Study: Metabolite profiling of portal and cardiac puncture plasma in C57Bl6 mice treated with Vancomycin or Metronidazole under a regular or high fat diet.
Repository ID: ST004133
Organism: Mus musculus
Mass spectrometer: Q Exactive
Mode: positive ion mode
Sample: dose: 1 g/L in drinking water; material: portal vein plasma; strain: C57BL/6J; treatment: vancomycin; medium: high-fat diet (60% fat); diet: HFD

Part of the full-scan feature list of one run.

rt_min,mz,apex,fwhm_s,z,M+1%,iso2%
1.92,159.969,2.3e5,9,-,-,-
1.92,156.073,2.2e5,3,-,-,-
1.92,512.199,1.7e5,3,-,-,-
1.92,277.162,2.1e6,2,1,15,-
1.92,234.132,9.3e5,2,-,-,-
1.92,294.189,8.3e5,2,-,-,-
1.92,139.075,6.6e5,7,-,-,-
1.92,386.140,6.3e5,2,-,-,-
1.92,347.157,6.1e5,3,-,-,-
1.92,212.090,5.4e5,5,-,-,-
1.92,253.118,4.8e5,2,-,-,-
1.92,215.163,4.1e5,1,-,-,-
1.92,200.091,2.9e5,2,-,-,-
1.92,371.121,2.7e5,3,-,-,-
1.92,317.147,2.3e5,2,-,-,-
1.92,183.137,2.2e5,2,-,-,-
1.92,193.121,2.1e5,2,-,-,-
1.92,313.116,2.1e5,3,-,-,-
1.92,111.080,1.9e5,4,-,-,-
1.92,526.215,1.8e5,2,-,-,-
1.92,391.339,1.8e5,1,-,-,-
1.93,244.189,2.1e6,2,1,19,-
1.93,755.553,2.1e6,2,1,42,14
1.93,226.179,1.8e6,2,1,19,-
1.93,76.272,1.8e6,2,-,-,-
1.93,668.453,1.2e6,2,1,34,-
1.93,380.334,1.1e6,2,1,31,-
1.93,198.075,1.0e6,2,-,-,-
1.93,389.151,1.0e6,2,1,17,50
1.93,76.271,1.0e6,2,-,-,-
1.93,738.527,9.0e5,2,1,50,-
1.93,256.225,8.9e5,2,-,-,-
1.93,289.162,7.1e5,3,-,-,-
1.93,462.264,6.9e5,2,1,24,-
1.93,280.173,6.3e5,2,-,-,-
1.93,438.376,6.1e5,2,-,-,-
1.93,784.658,6.0e5,1,1,39,-
1.93,76.384,5.7e5,2,-,-,-
1.93,205.106,5.3e5,2,-,-,-
1.93,377.168,4.4e5,3,-,-,-
1.93,152.070,4.3e5,5,-,-,-
1.93,540.231,4.1e5,3,-,-,-
1.93,345.142,3.9e5,3,-,-,-
1.93,783.585,3.5e5,2,1,57,-
1.93,511.346,3.2e5,2,-,-,-
1.93,734.571,3.0e5,1,-,-,-
1.93,363.308,3.0e5,2,-,-,-
1.93,716.560,2.8e5,2,-,-,-
1.93,466.407,2.7e5,2,-,-,-
1.93,559.170,2.7e5,1,-,-,-
1.93,76.382,2.7e5,2,-,-,-
1.93,756.627,2.7e5,1,-,-,-
1.93,279.091,2.6e5,2,-,-,-
1.93,303.131,2.5e5,3,-,-,-
1.93,389.167,2.5e5,2,-,-,-
1.93,216.158,2.4e5,3,-,-,-
1.93,346.146,2.2e5,2,-,-,-
1.93,347.121,2.2e5,2,-,-,-
1.93,782.642,2.0e5,2,-,-,-
1.93,172.132,2.0e5,6,-,-,-
1.93,377.323,1.9e5,2,-,-,-
1.93,229.178,1.8e5,2,-,-,-
1.93,254.210,1.8e5,3,-,-,-
1.93,240.194,1.7e5,2,-,-,-
1.93,235.168,1.7e5,1,-,-,-
1.93,343.185,1.6e5,2,-,-,-
1.93,361.136,1.5e6,3,1,18,-
1.93,342.064,9.3e5,3,-,-,-
1.93,211.168,8.8e5,2,1,14,-
1.93,220.117,8.4e5,3,-,-,-
1.93,700.566,8.0e5,2,1,38,-
1.93,242.210,7.2e5,3,-,-,-
1.93,531.307,7.2e5,3,-,-,-
1.93,370.058,7.0e5,2,-,-,-
1.93,424.360,6.6e5,2,-,-,-
1.93,193.158,6.3e5,2,-,-,-
1.93,173.116,6.0e5,4,-,-,-
1.93,263.147,5.0e5,2,-,-,-
1.93,359.121,4.8e5,2,-,-,-
1.93,452.391,4.2e5,2,-,-,-
1.93,302.230,4.1e5,2,-,-,-
1.93,328.318,3.9e5,2,-,-,-
1.93,175.147,3.8e5,2,-,-,-
1.93,433.091,3.7e5,1,-,-,-
1.93,326.303,3.3e5,2,-,-,-
1.93,363.152,3.2e5,3,-,-,-
1.93,150.090,3.0e5,2,-,-,-
1.93,244.225,2.7e5,2,-,-,-
1.93,197.152,2.7e5,2,-,-,-
1.93,482.402,2.4e5,1,-,-,-
1.93,543.372,2.2e5,1,-,-,-
1.93,171.614,2.2e5,2,-,-,-
1.93,377.131,2.1e5,4,-,-,-
1.93,182.080,2.0e5,2,-,-,-
1.93,359.079,1.8e5,2,-,-,-
1.94,198.051,2.6e6,3,-,-,-
1.94,496.269,5.5e5,2,-,-,-
1.94,391.281,4.3e5,3,1,28,-
1.94,300.287,3.3e5,2,-,-,-
1.94,132.101,2.4e5,5,-,-,-
1.94,256.189,2.1e5,3,-,-,-
1.94,249.131,1.7e5,2,-,-,-
1.94,718.575,1.7e5,1,-,-,-
1.94,246.058,1.9e6,2,1,9,-
1.94,258.057,6.0e5,3,-,-,-
1.94,232.042,5.8e5,2,-,-,-
1.94,287.194,5.1e5,3,-,-,-
1.94,172.169,4.5e5,3,-,-,-
1.94,154.085,3.7e5,3,-,-,-
1.94,515.312,3.4e5,2,-,-,-
1.94,426.318,2.9e5,2,-,-,-
1.94,212.163,2.9e5,2,-,-,-
1.94,288.251,2.5e5,2,-,-,-
1.94,287.084,2.2e5,2,-,-,-
1.94,273.068,2.0e5,1,-,-,-
1.94,373.271,1.9e5,2,-,-,-
1.94,169.121,1.9e5,2,-,-,-
1.94,107.070,1.8e5,4,-,-,-
1.95,163.132,1.7e6,6,-,-,-
1.95,71.085,1.5e6,2,1,10,-
1.95,347.219,9.6e5,2,1,21,-
1.95,288.215,4.2e5,3,-,-,-
1.95,216.194,3.4e5,3,-,-,-
1.95,274.199,3.0e5,4,-,-,-
1.95,222.051,2.8e5,3,-,-,-
1.95,532.310,2.3e5,2,-,-,-
1.95,514.280,2.2e5,2,-,-,-
1.95,112.111,2.1e5,2,-,-,-
1.95,247.053,2.1e5,3,-,-,-
1.95,115.075,2.0e5,4,-,-,-
1.95,230.046,1.8e5,2,-,-,-
1.95,344.093,1.6e5,2,-,-,-
1.95,83.060,9.3e5,4,-,-,-
1.95,242.173,3.0e5,3,-,-,-
1.95,112.017,1.8e5,2,-,-,-
1.96,131.533,4.8e5,4,-,-,-
1.96,304.297,4.5e5,5,-,-,-
1.96,223.987,3.1e5,15,-,-,-
1.96,208.161,2.1e5,4,-,-,-
1.96,648.156,1.7e5,3,-,-,-
1.96,728.162,3.7e5,3,1,37,30
1.96,262.178,3.2e5,5,-,-,-
1.96,224.184,2.9e5,5,-,-,-
1.96,105.090,2.7e5,4,-,-,-
1.96,685.123,2.6e5,3,-,-,-
1.97,682.121,1.0e6,3,1,68,35
1.97,332.328,2.8e5,5,-,-,-
1.97,261.131,2.3e5,5,-,-,-
1.97,170.117,1.9e5,4,-,-,-
1.97,87.080,3.0e5,4,-,-,-
1.97,646.144,2.6e5,3,-,-,-
1.97,130.049,2.5e5,5,-,-,-
1.97,132.530,1.8e5,4,-,-,-
1.98,207.158,1.7e6,5,-,-,-
1.98,189.069,1.3e6,6,1,11,-
1.98,244.062,1.2e6,5,1,12,-
1.98,286.210,7.0e5,5,1,15,-
1.98,300.199,6.3e5,20,-,-,-
1.98,219.021,5.5e5,4,-,-,-
1.98,269.184,4.3e5,6,-,-,-
1.98,190.085,3.0e5,4,-,-,-
1.98,140.999,4.3e5,5,-,-,-
1.98,344.225,3.1e5,12,-,-,-
1.98,182.018,2.9e5,4,-,-,-
1.98,131.106,2.7e5,5,-,-,-
1.98,89.059,2.3e5,8,-,-,-
1.98,113.034,1.8e5,4,-,-,-
1.98,189.063,1.8e5,5,-,-,-
1.99,250.054,1.9e5,7,-,-,-
1.99,283.173,3.9e5,9,-,-,-
1.99,206.065,2.7e5,4,-,-,-
2.00,256.174,5.5e5,27,-,-,-
2.00,232.068,4.9e5,5,-,-,-
2.00,157.043,4.4e5,4,-,-,-
2.00,145.060,2.8e5,4,-,-,-
2.00,131.117,2.2e5,4,-,-,-
2.00,274.076,1.6e6,9,1,10,-
2.00,174.050,5.2e5,11,-,-,-
2.00,217.055,5.2e5,12,-,-,-
2.00,340.044,9.5e5,9,-,-,-
2.00,444.053,7.8e5,9,-,-,-
2.00,140.106,4.5e5,11,-,-,-
2.00,179.039,3.8e5,8,-,-,-
2.00,719.051,2.9e5,8,-,-,-
2.00,276.128,2.2e5,9,-,-,-
2.00,133.085,2.0e5,13,-,-,-
2.01,713.060,1.5e6,9,1,10,84
2.01,711.063,1.3e6,8,1,12,-
2.01,446.051,8.5e5,9,-,-,-
2.01,499.054,6.7e5,7,-,-,-
2.01,709.066,6.2e5,9,1,12,-
2.01,448.048,5.3e5,9,-,-,-
2.01,501.051,5.0e5,6,-,-,-
2.01,177.042,4.6e5,9,-,-,-
2.01,391.050,2.9e5,8,-,-,-
2.01,442.056,2.8e5,9,-,-,-
2.01,450.045,2.7e5,6,-,-,-
2.01,240.150,1.9e5,10,-,-,-
2.01,395.044,1.6e5,9,-,-,-
2.01,285.045,4.9e5,7,-,-,-
